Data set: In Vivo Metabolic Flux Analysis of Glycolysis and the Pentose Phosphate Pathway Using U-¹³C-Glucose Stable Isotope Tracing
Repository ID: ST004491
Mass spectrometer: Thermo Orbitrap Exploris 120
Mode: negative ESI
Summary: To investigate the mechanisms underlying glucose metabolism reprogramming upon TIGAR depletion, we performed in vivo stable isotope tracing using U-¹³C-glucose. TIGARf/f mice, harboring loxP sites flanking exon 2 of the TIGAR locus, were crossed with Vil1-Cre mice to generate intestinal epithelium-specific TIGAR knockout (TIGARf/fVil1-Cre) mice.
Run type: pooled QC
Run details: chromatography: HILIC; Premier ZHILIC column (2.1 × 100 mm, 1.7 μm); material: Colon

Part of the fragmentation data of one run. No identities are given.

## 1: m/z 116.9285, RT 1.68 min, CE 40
66.010 5
74.025 3
90.010 18
100.926 100

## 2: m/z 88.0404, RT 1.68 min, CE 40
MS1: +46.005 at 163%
55.239 5
88.040 100

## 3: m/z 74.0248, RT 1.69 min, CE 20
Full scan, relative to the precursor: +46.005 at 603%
67.256 6
74.025 100

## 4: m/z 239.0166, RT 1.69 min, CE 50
59.014 88
61.988 12
116.929 13
124.008 11
196.981 8
201.070 32
202.079 100
203.087 92
207.041 13
223.030 12

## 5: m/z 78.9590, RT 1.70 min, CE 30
75.206 54
78.959 100

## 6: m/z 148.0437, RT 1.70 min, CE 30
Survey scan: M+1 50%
80.111 100
81.012 100
124.845 98

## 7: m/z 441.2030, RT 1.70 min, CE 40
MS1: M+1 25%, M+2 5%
96.960 2
201.072 16
202.079 49
203.087 44
254.155 9
278.121 3
294.150 5
348.199 2
384.131 2
441.203 100

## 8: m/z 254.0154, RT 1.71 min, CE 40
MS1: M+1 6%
201.072 36
202.079 100
203.087 81

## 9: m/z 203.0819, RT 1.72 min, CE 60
57.957 3
59.014 100
60.017 4
78.075 3
136.025 4
201.072 33

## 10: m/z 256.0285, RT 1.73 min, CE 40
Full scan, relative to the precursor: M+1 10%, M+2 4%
79.957 57
80.965 7
131.038 16
146.061 30
176.072 68
201.072 18
202.057 3
202.079 50
203.087 45
256.029 100

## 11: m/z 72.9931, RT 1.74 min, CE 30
63.949 3
72.993 100

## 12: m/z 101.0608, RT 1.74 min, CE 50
100.926 21
100.933 17
100.946 100
100.961 23
101.061 72

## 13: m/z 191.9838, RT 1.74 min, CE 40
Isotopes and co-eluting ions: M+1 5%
51.977 3
59.014 100
88.981 4
117.854 3
132.971 13
150.023 3
176.961 12

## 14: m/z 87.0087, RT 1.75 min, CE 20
71.003 18
87.009 100

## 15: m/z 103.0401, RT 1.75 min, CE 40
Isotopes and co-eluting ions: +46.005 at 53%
59.014 100

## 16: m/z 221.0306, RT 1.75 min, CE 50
57.921 4
59.014 13
79.958 17
148.194 5
178.986 12
201.072 45
202.079 97
203.087 100

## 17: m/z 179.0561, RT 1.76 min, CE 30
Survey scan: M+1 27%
57.995 18
61.000 19
68.880 18
87.009 69
161.046 57
172.995 19
179.056 100

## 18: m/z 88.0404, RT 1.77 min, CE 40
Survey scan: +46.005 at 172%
70.387 6
73.399 5
74.765 5
88.040 100

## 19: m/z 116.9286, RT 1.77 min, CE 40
66.010 3
74.025 3
90.010 19
100.926 100
116.928 3

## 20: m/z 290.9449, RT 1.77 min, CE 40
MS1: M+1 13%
100.933 13
102.950 4
116.929 100
201.071 20
202.079 63
203.087 53
228.896 3
231.883 11
246.907 6
290.945 6

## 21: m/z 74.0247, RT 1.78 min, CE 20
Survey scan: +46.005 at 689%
57.228 5
59.691 5
74.025 100

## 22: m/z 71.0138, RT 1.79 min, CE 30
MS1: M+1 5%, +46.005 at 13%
53.004 2
71.014 100

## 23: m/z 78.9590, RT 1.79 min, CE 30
78.919 85
78.959 23
79.018 100

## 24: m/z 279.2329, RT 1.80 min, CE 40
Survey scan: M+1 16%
80.965 6
136.008 13
201.072 14
202.057 3
202.079 38
203.087 35
279.233 100

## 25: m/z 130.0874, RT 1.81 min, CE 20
90.120 4
130.087 100

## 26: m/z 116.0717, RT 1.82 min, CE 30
99.926 100
116.072 50

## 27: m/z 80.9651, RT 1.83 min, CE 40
80.917 6
80.965 100
81.005 1

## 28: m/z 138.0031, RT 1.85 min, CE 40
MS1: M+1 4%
81.953 36
82.961 100
138.003 41

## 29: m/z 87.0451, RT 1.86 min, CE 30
57.903 2
87.045 100

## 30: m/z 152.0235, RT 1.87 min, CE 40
108.020 38
109.024 100
127.036 5

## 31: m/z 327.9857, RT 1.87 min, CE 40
108.020 13
133.016 3
151.026 100
152.030 3
201.071 5
202.079 14
203.086 13
223.974 4
267.965 5

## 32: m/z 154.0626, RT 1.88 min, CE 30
51.087 40
86.823 41
112.051 57
154.062 100

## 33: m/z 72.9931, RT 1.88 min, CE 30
54.235 12
72.993 100

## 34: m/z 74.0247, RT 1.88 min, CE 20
53.991 6
74.025 100

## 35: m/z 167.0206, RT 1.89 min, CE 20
68.996 54
123.057 38
148.973 65
167.021 100

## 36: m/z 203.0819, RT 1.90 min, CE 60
59.014 100
61.018 5
201.072 20

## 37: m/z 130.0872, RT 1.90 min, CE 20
58.038 5
130.087 100

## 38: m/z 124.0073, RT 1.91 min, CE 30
79.957 35
124.007 100

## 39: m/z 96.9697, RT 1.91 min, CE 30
69.035 66
78.959 100
96.969 99

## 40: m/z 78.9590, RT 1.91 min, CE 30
78.919 100
78.959 17
79.018 52

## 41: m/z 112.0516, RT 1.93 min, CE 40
79.989 34
97.932 100

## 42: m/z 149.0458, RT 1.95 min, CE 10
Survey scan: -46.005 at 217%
149.023 12
149.034 32
149.047 100
149.060 14

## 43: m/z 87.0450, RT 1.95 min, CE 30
59.014 100
87.045 62

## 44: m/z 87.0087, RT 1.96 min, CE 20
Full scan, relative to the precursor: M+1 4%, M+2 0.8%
87.009 100
87.030 1
87.045 1

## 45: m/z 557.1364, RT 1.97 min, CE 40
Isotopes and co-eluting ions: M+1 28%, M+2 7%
135.031 100
201.071 5
202.079 15
203.087 14
267.074 75
425.094 4
557.136 22

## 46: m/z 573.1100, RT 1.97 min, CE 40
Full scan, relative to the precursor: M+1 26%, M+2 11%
135.031 100
201.071 5
202.079 17
203.087 16
267.074 96
573.107 6

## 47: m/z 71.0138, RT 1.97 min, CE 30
69.560 2
71.014 100

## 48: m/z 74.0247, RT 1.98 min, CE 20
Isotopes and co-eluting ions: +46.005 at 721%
74.025 100

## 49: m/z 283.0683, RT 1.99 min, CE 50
151.027 13
155.182 4
201.072 41
202.057 8
202.079 100
203.087 82
206.831 4
283.070 5

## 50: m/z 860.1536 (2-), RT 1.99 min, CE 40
135.031 48
201.071 29
202.079 88
203.087 81
209.960 33
267.072 23
323.994 17
327.989 21
460.030 15
592.073 100

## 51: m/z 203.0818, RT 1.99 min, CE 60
59.014 100
82.903 3
86.939 4
86.975 6
90.933 4
130.940 3
130.965 11
161.014 3
201.071 28

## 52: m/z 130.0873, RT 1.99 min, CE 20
58.038 4
130.087 100

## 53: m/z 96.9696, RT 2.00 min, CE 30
78.959 100
96.970 87

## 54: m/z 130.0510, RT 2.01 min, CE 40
90.258 99
120.710 100

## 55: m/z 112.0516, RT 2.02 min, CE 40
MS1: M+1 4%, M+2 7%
91.176 33
97.932 100
104.205 34
105.102 32

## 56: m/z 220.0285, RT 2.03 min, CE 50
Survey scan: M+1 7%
59.014 21
79.958 10
80.965 6
124.008 5
160.071 3
178.985 9
201.071 28
202.079 100
203.087 83
214.205 4

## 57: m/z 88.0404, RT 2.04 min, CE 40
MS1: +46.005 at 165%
65.674 4
88.040 100

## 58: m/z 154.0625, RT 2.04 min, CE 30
97.284 39
112.052 87
154.062 100

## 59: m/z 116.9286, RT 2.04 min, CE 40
66.010 4
74.024 2
90.010 17
100.926 100
116.929 2

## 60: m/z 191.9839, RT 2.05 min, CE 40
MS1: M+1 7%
51.529 3
58.390 3
59.014 100
60.735 3
132.971 15
176.961 12

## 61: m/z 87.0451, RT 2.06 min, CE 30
52.731 45
65.547 49
67.662 50
72.484 53
87.045 100

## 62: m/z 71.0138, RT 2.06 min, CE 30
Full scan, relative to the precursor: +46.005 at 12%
68.610 3
71.014 100

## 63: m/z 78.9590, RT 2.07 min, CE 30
50.910 29
52.199 26
78.959 100

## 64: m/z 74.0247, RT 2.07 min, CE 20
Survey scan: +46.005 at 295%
74.025 100

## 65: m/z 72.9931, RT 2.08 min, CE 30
72.993 6
73.029 100

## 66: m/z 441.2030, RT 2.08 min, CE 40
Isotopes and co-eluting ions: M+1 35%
59.014 2
196.113 3
201.072 19
202.079 57
203.087 57
254.155 7
294.151 4
333.172 4
384.136 4
441.203 100

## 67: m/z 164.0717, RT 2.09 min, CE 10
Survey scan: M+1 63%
72.009 7
147.045 29
153.870 4
164.072 100

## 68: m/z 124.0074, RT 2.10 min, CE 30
79.957 35
124.007 100

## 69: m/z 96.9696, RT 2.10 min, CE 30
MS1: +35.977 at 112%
56.988 26
78.959 100
79.967 24
96.970 50

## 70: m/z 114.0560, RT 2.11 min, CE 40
59.704 11
65.273 12
70.689 13
84.939 17
96.217 12
97.932 38
114.056 100

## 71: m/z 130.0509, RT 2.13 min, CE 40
54.179 77
63.854 100
67.300 77
71.685 72
84.323 87
94.192 72
126.551 82

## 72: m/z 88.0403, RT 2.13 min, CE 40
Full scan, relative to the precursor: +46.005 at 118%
88.040 100

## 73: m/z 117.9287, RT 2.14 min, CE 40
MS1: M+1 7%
59.014 3
60.017 2
66.010 1
74.025 1
90.010 4
100.926 23
117.929 100

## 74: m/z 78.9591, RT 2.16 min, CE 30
51.586 25
52.596 24
57.715 22
66.598 22
66.772 24
78.959 100

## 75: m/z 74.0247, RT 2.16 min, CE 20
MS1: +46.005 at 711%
50.870 4
74.025 100

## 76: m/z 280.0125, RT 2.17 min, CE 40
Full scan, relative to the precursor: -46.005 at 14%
84.947 14
98.963 26
116.051 11
141.945 11
142.953 17
201.071 41
202.079 100
203.087 88
231.991 17
234.007 23

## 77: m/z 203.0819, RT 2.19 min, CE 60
59.014 100
92.034 2
178.868 2
201.071 21

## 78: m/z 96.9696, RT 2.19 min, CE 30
78.959 100
96.970 64

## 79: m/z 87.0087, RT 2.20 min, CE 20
56.027 7
87.009 100

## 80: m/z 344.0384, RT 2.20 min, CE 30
61.988 5
76.094 4
81.959 5
155.806 5
201.071 32
202.079 100
203.087 96

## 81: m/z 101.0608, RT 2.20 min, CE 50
55.019 33
101.061 100

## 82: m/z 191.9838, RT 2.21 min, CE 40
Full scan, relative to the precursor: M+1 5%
59.014 100
72.958 4
132.971 12
169.927 3
176.961 9
188.918 3

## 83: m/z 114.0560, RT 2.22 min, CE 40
60.898 15
65.770 14
70.329 17
78.302 15
88.406 15
97.931 40
114.056 100

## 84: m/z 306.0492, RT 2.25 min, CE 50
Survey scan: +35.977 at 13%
59.014 8
116.949 18
147.044 4
148.939 5
164.072 12
201.071 35
202.039 14
202.079 100
203.087 86
246.029 4

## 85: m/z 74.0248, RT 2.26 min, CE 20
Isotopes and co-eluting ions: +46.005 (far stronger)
52.535 4
65.658 5
74.025 100

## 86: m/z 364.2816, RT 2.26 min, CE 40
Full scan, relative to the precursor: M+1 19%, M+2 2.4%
130.087 100
202.079 6
203.087 5

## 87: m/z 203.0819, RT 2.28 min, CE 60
59.014 100
61.018 3
92.989 3
118.955 3
131.857 3
201.072 30

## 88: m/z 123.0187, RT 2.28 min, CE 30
52.266 36
53.872 33
57.458 28
75.447 30
79.957 100
102.535 30
113.481 29

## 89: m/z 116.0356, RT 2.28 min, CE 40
99.926 100
116.035 22

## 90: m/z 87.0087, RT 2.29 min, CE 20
87.003 34
87.009 100
87.045 10

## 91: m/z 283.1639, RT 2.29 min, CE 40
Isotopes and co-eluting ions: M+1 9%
130.087 100
201.072 2
202.079 7
203.087 6
283.164 10

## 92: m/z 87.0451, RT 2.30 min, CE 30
87.003 39
87.009 100
87.046 7

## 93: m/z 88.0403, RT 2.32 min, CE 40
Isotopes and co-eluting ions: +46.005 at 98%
54.243 3
59.014 5
68.704 3
70.888 3
76.557 3
88.040 100

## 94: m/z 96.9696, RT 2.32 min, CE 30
59.901 25
69.035 29
78.959 100
96.970 87

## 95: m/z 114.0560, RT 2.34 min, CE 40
59.014 26
60.271 18
60.274 17
67.502 18
79.238 16
80.349 19
97.932 60
114.056 100

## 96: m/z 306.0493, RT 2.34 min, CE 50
59.014 5
98.962 4
116.950 11
157.927 3
164.072 4
201.071 34
202.041 7
202.079 100
203.087 94
203.112 6

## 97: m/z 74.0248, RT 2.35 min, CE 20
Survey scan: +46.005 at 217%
62.865 3
74.025 100

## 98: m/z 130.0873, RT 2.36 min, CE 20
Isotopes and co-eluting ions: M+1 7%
130.054 1
130.062 1
130.087 100
130.128 1

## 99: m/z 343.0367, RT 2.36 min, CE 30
58.960 3
73.921 3
147.919 3
201.026 5
201.072 33
202.079 100
202.103 3
203.053 3
203.087 88

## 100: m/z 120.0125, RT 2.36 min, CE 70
66.010 24
77.970 3
79.957 3
93.021 100
